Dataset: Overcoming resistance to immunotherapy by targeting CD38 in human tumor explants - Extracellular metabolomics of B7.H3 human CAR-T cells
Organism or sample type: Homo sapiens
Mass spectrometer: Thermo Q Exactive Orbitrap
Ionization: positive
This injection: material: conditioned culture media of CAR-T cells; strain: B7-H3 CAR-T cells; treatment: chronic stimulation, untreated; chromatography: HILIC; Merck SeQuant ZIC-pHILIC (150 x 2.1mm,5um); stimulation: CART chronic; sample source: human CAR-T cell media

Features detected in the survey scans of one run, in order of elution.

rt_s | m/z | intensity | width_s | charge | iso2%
39 | 97.076 | 1.2e6 | 5 | - | -
39 | 145.097 | 9.0e5 | 5 | - | -
39 | 141.077 | 4.2e5 | 8 | - | -
42 | 90.092 | 1.0e6 | 5 | - | -
43 | 137.082 | 2.5e6 | 5 | - | -
43 | 151.098 | 1.4e6 | 8 | - | -
43 | 136.087 | 1.4e6 | 8 | - | -
43 | 179.093 | 1.2e6 | 7 | - | -
43 | 163.098 | 1.1e6 | 19 | - | -
43 | 149.082 | 1.1e6 | 8 | - | -
43 | 193.109 | 9.8e5 | 5 | - | -
43 | 175.098 | 8.6e5 | 7 | - | -
43 | 165.077 | 6.7e5 | 10 | - | -
43 | 164.093 | 6.5e5 | 8 | - | -
43 | 220.120 | 6.2e5 | 5 | - | -
43 | 202.109 | 6.1e5 | 8 | - | -
43 | 191.093 | 5.6e5 | 10 | - | -
43 | 169.109 | 5.4e5 | 7 | - | -
43 | 117.066 | 5.2e5 | 8 | - | -
43 | 205.109 | 5.1e5 | 7 | - | -
43 | 178.109 | 4.8e5 | 8 | - | -
43 | 194.104 | 4.7e5 | 8 | - | -
43 | 161.082 | 4.5e5 | 7 | - | -
43 | 217.120 | 4.4e5 | 5 | - | -
43 | 178.098 | 4.3e5 | 10 | - | -
43 | 134.071 | 4.2e5 | 8 | - | -
43 | 232.119 | 4.2e5 | 7 | - | -
43 | 208.120 | 4.0e5 | 5 | - | -
43 | 218.104 | 3.9e5 | 7 | - | -
43 | 150.066 | 3.6e5 | 98 | - | -
49 | 126.103 | 7.4e5 | 5 | - | -
49 | 111.092 | 6.5e5 | 5 | - | -
55 | 85.076 | 3.4e6 | 5 | - | -
55 | 103.087 | 1.4e6 | 5 | - | -
62 | 73.076 | 3.3e6 | 6 | - | -
62 | 140.082 | 2.5e6 | 8 | 1 | -
62 | 137.082 | 2.3e6 | 6 | 1 | -
62 | 101.071 | 1.9e6 | 6 | - | -
62 | 97.076 | 1.5e6 | 6 | - | -
62 | 151.098 | 1.3e6 | 8 | - | -
62 | 145.097 | 8.6e5 | 6 | - | -
62 | 170.093 | 8.4e5 | 7 | - | -
62 | 155.093 | 7.5e5 | 6 | - | -
62 | 167.093 | 6.9e5 | 16 | - | -
62 | 117.066 | 6.8e5 | 6 | - | -
62 | 144.113 | 5.8e5 | 7 | - | -
62 | 141.077 | 5.7e5 | 6 | - | -
62 | 169.109 | 5.3e5 | 8 | - | -
62 | 220.120 | 5.0e5 | 8 | - | -
62 | 194.104 | 5.0e5 | 7 | - | -
62 | 131.082 | 3.7e5 | 6 | - | -
69 | 194.118 | 5.4e5 | 39 | - | -
79 | 211.181 | 5.1e5 | 72 | - | -
80 | 144.982 | 5.2e5 | 91 | - | -
90 | 85.076 | 8.8e5 | 5 | - | -
90 | 103.087 | 4.1e5 | 5 | - | -
91 | 90.092 | 4.3e5 | 5 | - | -
96 | 850.251 | 4.2e5 | 13 | - | -
97 | 391.285 | 3.6e6 | 12 | 1 | -
97 | 638.337 | 3.6e6 | 8 | 1 | 7
97 | 621.311 | 1.6e6 | 9 | 1 | -
97 | 934.642 | 1.5e6 | 9 | 1 | 25
97 | 637.306 | 1.4e6 | 9 | 1 | -
97 | 684.203 | 1.2e6 | 12 | - | -
97 | 801.553 | 1.1e6 | 9 | 1 | 17
97 | 554.177 | 9.5e5 | 9 | 1 | 31
97 | 702.214 | 9.4e5 | 10 | 1 | 41
97 | 776.232 | 7.6e5 | 10 | 1 | 53
97 | 665.533 | 5.0e5 | 10 | 1 | -
97 | 619.528 | 4.5e5 | 20 | 1 | -
97 | 611.185 | 3.8e5 | 12 | - | -
97 | 591.497 | 3.6e5 | 18 | - | -
98 | 85.076 | 4.0e6 | 5 | - | -
98 | 810.601 | 2.2e6 | 14 | - | -
98 | 688.609 | 1.0e6 | 15 | 1 | -
98 | 685.204 | 1.0e6 | 13 | 1 | 25
98 | 371.102 | 9.9e5 | 12 | 1 | 19
98 | 832.586 | 9.2e5 | 13 | - | -
98 | 455.335 | 8.0e5 | 14 | - | -
98 | 629.191 | 8.0e5 | 14 | 1 | 24
98 | 126.103 | 6.9e5 | 5 | - | -
98 | 661.581 | 6.4e5 | 14 | 1 | -
98 | 783.573 | 5.9e5 | 14 | - | -
98 | 789.619 | 5.7e5 | 16 | - | -
98 | 759.223 | 5.6e5 | 15 | - | -
98 | 463.131 | 4.3e5 | 13 | 1 | -
98 | 733.558 | 4.3e5 | 12 | - | -
98 | 762.592 | 4.3e5 | 14 | - | -
98 | 851.252 | 3.7e5 | 14 | 1 | -
100 | 747.594 | 7.7e5 | 9 | 1 | -
100 | 610.184 | 6.8e5 | 13 | - | -
100 | 718.565 | 5.9e5 | 13 | - | -
100 | 433.353 | 4.9e5 | 12 | - | -
101 | 760.585 | 3.5e6 | 14 | 1 | -
101 | 422.348 | 3.1e6 | 13 | 1 | -
101 | 808.586 | 2.9e6 | 14 | 1 | -
101 | 387.311 | 2.8e6 | 13 | 1 | -
101 | 703.575 | 2.8e6 | 14 | 1 | 19
101 | 786.601 | 2.6e6 | 15 | 1 | -
101 | 628.183 | 2.3e6 | 12 | - | -
101 | 355.285 | 2.3e6 | 15 | 1 | -
101 | 719.561 | 2.2e6 | 12 | 1 | 9
101 | 450.380 | 2.0e6 | 12 | 1 | -
101 | 741.641 | 1.9e6 | 9 | - | -
101 | 486.347 | 1.7e6 | 13 | 1 | -
101 | 758.570 | 1.7e6 | 14 | 1 | -
101 | 834.602 | 1.6e6 | 13 | 1 | -
101 | 452.285 | 1.6e6 | 16 | 1 | -
101 | 313.274 | 1.6e6 | 15 | 1 | -
101 | 427.304 | 1.6e6 | 17 | - | -
101 | 660.578 | 1.5e6 | 13 | - | -
101 | 806.570 | 1.5e6 | 13 | 1 | -
101 | 782.570 | 1.2e6 | 13 | - | -
101 | 415.342 | 1.2e6 | 12 | 1 | -
101 | 788.615 | 1.2e6 | 14 | - | -
101 | 836.616 | 1.1e6 | 14 | 1 | 25
101 | 784.585 | 1.1e6 | 15 | 1 | -
101 | 373.295 | 1.1e6 | 16 | - | -
101 | 811.605 | 1.1e6 | 13 | 1 | -
101 | 369.352 | 1.1e6 | 15 | 1 | 91
101 | 480.316 | 1.0e6 | 13 | 1 | -
101 | 413.307 | 9.2e5 | 9 | 1 | -
101 | 341.305 | 8.8e5 | 13 | 1 | -
101 | 732.554 | 8.0e5 | 13 | - | -
101 | 614.572 | 8.0e5 | 17 | - | -
101 | 389.112 | 7.9e5 | 15 | 1 | -
101 | 297.083 | 7.9e5 | 14 | - | -
101 | 79.400 | 7.7e5 | 10 | - | -
101 | 223.064 | 7.6e5 | 15 | - | -
101 | 758.222 | 7.5e5 | 14 | - | -
101 | 566.303 | 7.5e5 | 14 | 1 | -
101 | 359.316 | 6.4e5 | 15 | - | -
101 | 818.578 | 6.1e5 | 12 | 1 | 38
101 | 584.243 | 6.0e5 | 13 | 1 | -
101 | 79.399 | 6.0e5 | 10 | - | -
101 | 651.536 | 5.7e5 | 12 | 1 | -
101 | 586.542 | 5.7e5 | 14 | 1 | -
101 | 679.566 | 5.0e5 | 10 | 1 | -
101 | 833.590 | 5.0e5 | 12 | - | -
101 | 388.379 | 4.9e5 | 13 | - | -
101 | 792.589 | 4.9e5 | 13 | 1 | -
101 | 76.284 | 4.7e5 | 12 | - | -
101 | 451.289 | 4.6e5 | 16 | - | -
101 | 760.220 | 4.6e5 | 15 | - | -
101 | 357.147 | 4.5e5 | 13 | - | -
101 | 420.332 | 4.2e5 | 14 | - | -
101 | 811.668 | 4.2e5 | 16 | 1 | -
101 | 813.684 | 3.9e5 | 21 | 1 | -
101 | 504.324 | 3.8e5 | 14 | - | -
101 | 789.552 | 3.6e5 | 9 | - | -
103 | 691.530 | 1.7e6 | 13 | 1 | 9
103 | 390.322 | 1.6e6 | 14 | 1 | -
103 | 701.560 | 1.2e6 | 13 | 1 | -
103 | 405.321 | 1.1e6 | 13 | 1 | -
103 | 331.284 | 1.0e6 | 15 | - | -
103 | 790.546 | 6.5e5 | 12 | 1 | -
103 | 76.285 | 6.1e5 | 10 | - | -
103 | 729.591 | 5.5e5 | 12 | 1 | -
103 | 374.308 | 4.6e5 | 9 | - | -
103 | 402.339 | 3.7e5 | 10 | - | -
104 | 798.533 | 8.6e5 | 12 | 1 | -
104 | 732.616 | 6.0e5 | 14 | 1 | -
104 | 690.533 | 4.7e5 | 14 | - | -
104 | 670.384 | 4.6e5 | 10 | - | -
105 | 376.260 | 3.9e6 | 15 | 1 | 26
105 | 343.154 | 1.7e6 | 14 | 1 | -
105 | 135.081 | 1.3e6 | 16 | - | -
105 | 769.504 | 5.2e5 | 9 | - | -
105 | 743.279 | 4.3e5 | 13 | 1 | -
106 | 281.138 | 2.5e6 | 15 | 1 | -
106 | 770.501 | 1.7e6 | 12 | 1 | 17
106 | 275.113 | 8.6e5 | 14 | - | -
106 | 397.201 | 7.0e5 | 16 | - | -
106 | 457.240 | 5.8e5 | 15 | - | -
106 | 345.243 | 5.3e5 | 13 | - | -
106 | 428.307 | 4.0e5 | 18 | - | -
107 | 352.160 | 3.8e6 | 12 | 1 | -
107 | 362.290 | 2.2e6 | 13 | 1 | -
107 | 536.213 | 1.8e6 | 14 | 1 | -
107 | 437.194 | 1.7e6 | 16 | 1 | -
107 | 345.264 | 1.6e6 | 15 | 1 | -
107 | 458.235 | 1.5e6 | 14 | 1 | -
107 | 484.191 | 1.5e6 | 12 | 1 | -
107 | 367.246 | 1.4e6 | 14 | 1 | -
107 | 387.193 | 1.3e6 | 14 | 1 | -
107 | 441.208 | 1.1e6 | 15 | 1 | -
107 | 327.232 | 1.1e6 | 13 | 1 | -
107 | 360.181 | 8.9e5 | 15 | - | -
107 | 327.008 | 8.3e5 | 15 | - | -
107 | 243.183 | 6.9e5 | 14 | - | -
107 | 395.277 | 6.9e5 | 20 | - | -
107 | 431.161 | 5.3e5 | 10 | - | -
107 | 164.079 | 5.1e5 | 14 | - | -
107 | 380.280 | 4.8e5 | 12 | - | -
107 | 107.086 | 4.5e5 | 15 | - | -
107 | 343.132 | 3.9e5 | 13 | - | -
108 | 118.065 | 3.7e6 | 14 | 1 | -
108 | 524.372 | 1.9e6 | 22 | - | -
108 | 299.162 | 1.6e6 | 10 | - | -
108 | 329.005 | 8.8e5 | 12 | - | -
